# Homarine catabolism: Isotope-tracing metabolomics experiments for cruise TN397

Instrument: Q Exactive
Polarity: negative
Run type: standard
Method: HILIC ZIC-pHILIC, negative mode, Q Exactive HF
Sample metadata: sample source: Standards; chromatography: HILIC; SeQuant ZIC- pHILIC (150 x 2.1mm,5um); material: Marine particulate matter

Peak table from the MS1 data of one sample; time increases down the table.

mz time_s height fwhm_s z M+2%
114.055 354 8.3e4 7 - -
84.044 354 6.9e4 19 - -
87.019 355 7.5e4 9 - -
103.028 356 3.1e5 24 - -
80.916 356 6.8e4 21 - -
235.121 357 1.0e5 40 - -
115.029 357 7.9e4 15 - -
96.044 357 7.7e4 14 - -
201.089 357 6.8e4 5 - -
117.928 357 6.6e4 13 - -
125.071 357 6.0e4 6 - -
80.011 357 5.5e4 8 - -
154.947 357 5.5e4 8 - -
191.093 358 9.4e4 14 - -
228.089 358 6.7e4 4 - -
61.009 358 6.5e4 9 - -
122.071 359 9.2e4 5 - -
123.019 359 8.7e4 6 - -
93.045 361 8.4e4 7 - -
139.050 361 8.3e4 29 - -
101.042 361 1.3e5 10 - -
110.024 361 6.1e4 8 - -
61.027 364 1.5e5 16 - -
293.177 364 8.5e4 6 - -
96.959 364 5.1e4 8 - -
135.970 366 1.0e5 17 - -
61.005 366 9.7e4 11 - -
238.128 368 6.4e4 7 - -
96.976 369 2.9e5 90 - -
210.059 369 1.0e5 12 - -
186.078 370 5.2e5 12 - -
135.067 370 3.3e5 14 - -
172.062 370 3.1e5 17 - -
198.078 370 3.1e5 11 - -
89.013 370 3.0e5 8 - -
121.040 370 3.0e5 12 - -
135.055 370 2.2e5 7 - -
119.024 370 2.0e5 16 - -
108.039 370 1.8e5 17 - -
184.062 370 1.6e5 20 - -
133.059 370 1.5e5 24 - -
152.046 370 1.5e5 14 - -
142.040 370 1.4e5 23 - -
174.067 370 1.3e5 12 - -
201.078 370 1.1e5 10 - -
61.004 370 1.1e5 40 - -
201.089 370 1.0e5 7 - -
169.051 370 8.7e4 13 - -
146.046 370 8.3e4 9 - -
94.004 370 6.9e4 8 - -
160.051 371 2.3e5 11 - -
158.046 371 1.5e5 14 - -
204.089 371 1.1e5 8 - -
176.082 371 8.7e4 5 - -
125.071 371 6.2e4 9 - -
61.036 372 1.5e5 39 - -
84.027 372 9.8e4 10 - -
61.017 372 2.5e5 4 - -
79.029 372 8.4e4 14 - -
80.024 372 8.4e4 6 - -
61.998 373 1.7e5 35 - -
159.067 374 4.6e5 12 - -
107.024 374 4.0e5 14 - -
162.067 374 3.9e5 11 - -
116.024 374 3.4e5 6 - -
144.056 374 3.2e5 11 - -
189.078 374 2.7e5 10 - -
161.083 374 2.1e5 14 - -
161.046 374 1.9e5 14 - -
165.078 374 1.6e5 36 - -
210.078 374 1.4e5 9 - -
158.072 374 1.4e5 15 - -
203.093 374 1.1e5 13 - -
138.030 374 1.1e5 8 - -
211.074 374 1.1e5 4 - -
191.093 374 1.0e5 15 - -
147.030 374 9.9e4 10 - -
196.063 374 9.8e4 8 - -
137.046 374 9.1e4 7 - -
123.019 374 8.4e4 6 - -
149.082 374 7.6e4 11 - -
200.094 375 1.4e5 24 - -
239.105 375 1.0e5 12 - -
72.008 376 1.2e5 6 - -
213.089 377 1.8e5 6 - -
188.057 377 1.4e5 18 - -
210.059 377 1.2e5 17 - -
115.029 377 9.1e4 5 - -
170.047 377 6.9e4 6 - -
174.078 378 1.8e5 21 - -
225.089 378 1.8e5 9 - -
164.082 378 1.4e5 19 - -
100.761 378 1.2e5 14 - -
226.962 378 8.1e4 9 - -
101.043 379 2.5e5 6 - -
184.007 379 1.2e5 22 - -
94.040 381 1.0e5 19 - -
171.139 381 7.8e4 6 - -
168.049 381 1.3e5 9 - -
88.003 383 1.3e5 20 - -
170.996 383 8.3e4 22 - -
112.998 384 1.5e5 14 - -
158.047 384 8.1e4 5 - -
84.019 385 1.5e5 35 - -
100.761 385 1.3e5 11 - -
188.057 387 1.0e5 9 - -
284.268 388 1.5e5 26 - -
101.042 389 5.1e5 19 - -
183.067 390 1.3e5 23 - -
61.027 391 2.1e5 53 - -
225.090 391 1.3e5 10 - -
108.038 391 9.9e4 4 - -
119.060 393 2.7e5 18 - -
149.046 394 2.9e5 15 - -
200.094 394 1.7e5 15 - -
128.034 394 4.5e5 42 - -
100.761 394 2.0e5 12 - -
104.031 394 1.3e5 8 - -
129.055 394 1.2e5 14 - -
214.080 394 1.2e5 71 - -
168.050 395 1.6e5 54 - -
114.935 395 1.3e5 9 - -
93.008 396 5.2e5 12 - -
69.008 396 4.3e5 13 - -
67.029 396 3.9e5 14 - -
173.083 396 2.6e5 26 - -
125.035 396 2.5e5 13 - -
175.062 398 4.4e5 15 - -
177.078 398 3.7e5 12 - -
87.008 398 2.1e5 70 - -
202.073 398 2.0e5 7 - -
172.957 399 2.3e5 30 - -
190.073 399 1.7e5 38 - -
95.979 400 4.2e5 149 - -
102.055 401 1.7e5 32 - -
61.115 404 4.2e5 26 - -
203.056 405 3.7e5 29 - -
100.761 405 3.6e5 10 - -
101.287 405 3.5e5 27 - -
101.288 405 1.6e5 9 - -
213.073 405 2.0e5 49 - -
84.019 406 1.8e5 6 - -
184.007 408 1.7e5 12 - -
169.098 409 2.7e5 70 - -
121.029 410 3.0e5 39 - -
103.030 410 1.9e5 39 - -
71.013 411 4.1e5 51 - -
84.008 411 2.9e5 26 - -
118.050 411 1.8e5 5 - -
125.035 411 1.3e5 36 - -
127.050 412 2.4e5 30 - -
99.008 416 2.6e5 55 - -
119.034 417 3.4e5 30 - -
205.160 417 1.3e5 60 - -
136.051 418 5.0e5 7 - -
69.008 418 3.0e5 6 - -
65.997 418 2.7e5 26 - -
67.029 418 2.2e5 7 - -
102.055 418 1.9e5 58 - -
173.083 418 1.6e5 5 - -
123.975 418 1.3e5 19 - -
110.035 418 3.6e5 7 - -
167.057 419 2.2e5 61 - -
117.055 421 1.9e5 19 - -
284.268 421 1.1e5 6 - -
305.125 422 1.2e5 43 - -
214.080 423 1.3e5 11 - -
177.078 424 1.5e5 11 - -
74.993 424 1.5e5 8 - -
63.999 425 1.4e5 60 - -
134.046 425 1.4e5 10 - -
114.935 425 9.1e4 10 - -
61.036 426 1.6e5 24 - -
96.008 428 7.9e4 9 - -
116.928 430 4.6e5 139 - -
89.013 430 1.5e5 27 - -
61.027 432 1.6e5 19 - -
108.019 432 2.4e5 10 - -
173.083 432 1.6e5 11 - -
116.024 432 1.6e5 11 - -
187.062 432 1.4e5 17 - -
162.078 432 1.3e5 22 - -
198.078 432 1.2e5 14 - -
161.083 432 1.0e5 5 - -
135.030 432 9.1e4 21 - -
191.093 434 1.0e5 7 - -
110.043 434 8.1e4 6 - -
152.046 434 8.0e4 8 - -
103.030 435 1.3e5 9 - -
61.017 436 1.3e5 16 - -
88.987 436 1.0e5 56 - -
135.970 437 6.2e4 7 - -
61.002 438 2.2e5 8 - -
213.074 438 1.3e5 15 - -
134.046 438 9.5e4 11 - -
173.046 439 1.3e5 7 - -
72.008 439 8.6e4 7 - -
146.072 440 3.7e5 6 - -
177.078 440 2.2e5 23 - -
135.067 440 1.9e5 24 - -
108.056 440 1.8e5 12 - -
198.078 440 1.5e5 8 - -
174.078 440 1.3e5 5 - -
160.062 440 1.3e5 10 - -
202.073 440 1.0e5 24 - -
200.094 440 8.2e4 22 - -
98.035 440 8.2e4 29 - -
112.051 440 6.9e4 5 - -
101.043 441 1.6e5 11 - -
158.046 441 1.1e5 8 - -
76.003 441 1.0e5 10 - -
120.019 441 8.3e4 18 - -
214.081 441 6.9e4 10 - -
172.957 442 3.4e5 36 - -
95.979 443 3.3e5 38 - -
204.088 443 1.1e5 32 - -
123.972 443 5.0e4 9 - -
114.935 444 7.3e4 21 - -
117.928 444 5.9e4 13 - -
172.062 445 2.0e5 15 - -
161.083 445 1.5e5 9 - -
216.089 445 1.1e5 24 - -
112.039 445 6.6e4 7 - -
154.087 445 6.3e4 9 - -
191.093 445 5.7e4 8 - -
471.944 447 2.0e5 9 - -
214.080 447 9.8e4 23 - -
91.039 447 7.1e4 13 - -
115.003 447 6.1e4 7 - -
210.078 447 6.0e4 15 - -
199.073 447 5.0e4 6 - -
80.916 448 5.2e4 6 - -
61.115 449 2.8e5 16 - -
110.043 449 1.0e5 25 - -
213.088 449 6.4e4 6 - -
148.062 449 5.6e4 8 - -
156.056 449 5.4e4 6 - -
133.040 450 1.2e5 11 - -
137.046 450 1.0e5 5 - -
183.067 450 8.9e4 15 - -
164.082 450 6.8e4 13 - -
80.011 450 6.2e4 8 - -
84.044 450 6.2e4 9 - -
115.050 450 5.9e4 13 - -
103.030 450 5.8e4 9 - -
168.033 451 1.1e5 13 - -
115.029 451 5.5e4 7 - -
349.112 451 5.3e4 9 - -
96.959 452 4.0e5 15 - -
152.002 452 2.3e5 13 - -
95.060 452 4.6e4 11 - -
124.971 453 6.8e4 6 - -
245.053 453 6.3e4 5 - -
110.024 453 6.2e4 12 - -
118.941 454 1.2e5 12 - -
61.036 454 1.1e5 17 - -
101.005 454 8.2e4 26 - -
80.011 458 5.4e4 7 - -
188.058 458 5.3e4 7 - -
112.039 460 6.2e4 14 - -
68.024 460 5.8e4 6 - -
76.987 461 4.9e5 4 - -
108.019 461 2.6e5 15 - -
76.003 461 1.4e5 6 - -
184.062 461 1.4e5 8 - -
119.024 461 1.3e5 35 - -
113.035 461 1.3e5 52 - -
104.024 461 1.1e5 26 - -
73.016 461 1.1e5 23 - -
203.094 461 9.7e4 6 - -
191.093 461 8.8e4 7 - -
123.067 461 8.6e4 27 - -
174.067 461 6.9e4 15 - -
383.096 462 7.6e4 6 - -
135.056 463 9.4e4 37 - -
87.019 463 7.0e4 10 - -
148.051 464 5.2e5 10 - -
105.045 464 5.2e5 6 - -
131.035 464 5.1e5 6 - -
163.062 464 4.6e5 6 - -
66.009 464 4.3e5 18 - -
110.035 464 4.0e5 24 - -
93.008 464 3.3e5 7 - -
186.078 464 3.2e5 7 - -
175.062 464 2.6e5 13 - -
311.028 464 2.3e5 6 - -
149.046 464 2.3e5 22 - -
67.029 464 2.2e5 19 - -
96.056 464 2.1e5 7 - -
190.073 464 1.5e5 9 - -
158.046 464 1.1e5 11 - -
140.046 464 9.0e4 9 - -
138.030 464 8.9e4 16 - -
152.046 464 8.6e4 21 - -
174.078 464 8.4e4 8 - -
84.027 464 6.8e4 6 - -
150.030 464 5.9e4 19 - -
61.017 465 1.8e5 13 - -
82.960 465 8.8e4 28 - -
123.967 465 8.3e4 15 - -
148.062 465 6.5e4 8 - -
101.042 465 8.9e4 10 - -
284.268 465 8.3e4 48 - -
328.976 467 7.6e4 12 - -
112.016 467 6.1e4 9 - -
103.058 468 1.6e5 12 - -
113.023 468 1.0e5 10 - -
146.035 468 9.0e4 7 - -
188.093 468 7.0e4 11 - -
98.966 468 5.7e4 14 - -
141.001 469 9.1e4 64 - -
76.987 470 4.0e5 9 - -
72.008 470 1.0e5 25 - -
226.943 470 6.7e4 15 - -
123.921 470 5.9e4 11 - -
213.074 471 1.6e5 6 - -
471.944 471 1.4e5 16 - -
176.990 472 1.3e5 12 - -
238.991 472 7.4e4 8 - -
84.019 474 1.5e5 15 - -
214.080 474 1.0e5 29 - -
235.121 476 5.7e4 32 - -
178.062 477 5.1e4 8 - -
190.062 478 9.9e4 5 - -
143.071 479 5.7e4 33 - -
164.035 479 4.6e4 7 - -
116.034 481 1.5e5 23 - -
289.093 481 1.3e5 21 - -
202.108 481 6.3e4 12 - -
150.030 481 4.9e4 9 - -
239.106 482 6.3e4 10 - -
87.019 482 5.6e4 19 - -
196.063 482 5.5e4 24 - -
151.039 483 5.5e4 6 - -
91.039 483 5.0e4 36 - -
228.070 483 5.0e4 9 - -
147.049 484 1.2e5 31 - -
95.979 488 3.2e5 9 - -
140.071 488 4.2e4 8 - -
121.059 488 4.1e4 12 - -
137.046 488 8.7e4 9 - -
320.011 488 5.9e4 17 - -
176.083 489 4.0e4 9 - -
61.002 490 3.6e5 4 - -
188.093 490 6.8e4 30 - -
171.138 490 6.4e4 77 - -
105.045 491 4.9e5 17 - -
134.035 491 4.1e5 27 - -
189.078 491 1.7e5 10 - -
156.056 491 7.8e4 30 - -
213.089 491 6.8e4 9 - -
94.040 491 5.7e4 10 - -
191.057 491 5.2e4 25 - -
93.045 491 5.0e4 12 - -
205.073 491 4.6e4 4 - -
129.030 491 4.1e4 12 - -
161.083 492 1.1e5 19 - -
104.024 492 9.9e4 44 - -
140.046 492 8.0e4 39 - -
115.050 492 6.7e4 10 - -
179.057 492 5.3e4 17 - -
122.071 492 5.2e4 29 - -
163.062 493 3.9e5 29 - -
183.067 493 8.7e4 26 - -
61.004 493 7.5e4 8 - -
107.037 493 7.4e4 7 - -
158.047 493 7.1e4 9 - -
228.089 493 6.5e4 21 - -
193.073 493 4.3e4 4 - -
214.081 494 1.2e5 11 - -
117.091 494 6.7e4 94 - -
114.934 494 5.9e4 23 - -
104.042 495 1.7e5 23 - -
478.162 496 8.7e4 16 - -
80.011 496 5.7e4 65 - -
330.070 496 4.9e4 12 - -
535.155 497 7.8e4 11 - -
82.960 497 7.5e4 24 - -
201.089 497 4.7e4 9 - -
93.028 497 4.2e4 12 - -
61.036 498 1.1e5 25 - -
210.059 499 9.8e4 16 - -
176.082 499 5.9e4 8 - -
117.045 499 5.0e4 22 - -
135.030 500 4.0e5 17 - -
66.009 500 3.7e5 10 - -
108.019 500 2.3e5 21 - -
134.072 500 1.7e5 21 - -
73.016 500 1.3e5 9 - -
161.046 500 1.3e5 10 - -
76.003 500 1.2e5 9 - -
98.035 500 9.1e4 22 - -
137.046 500 7.8e4 12 - -
191.093 500 7.3e4 23 - -
84.027 500 6.5e4 27 - -
112.039 500 6.5e4 44 - -
115.029 500 5.7e4 13 - -
99.044 500 5.2e4 6 - -
307.055 500 4.2e4 9 - -
140.071 500 4.1e4 6 - -
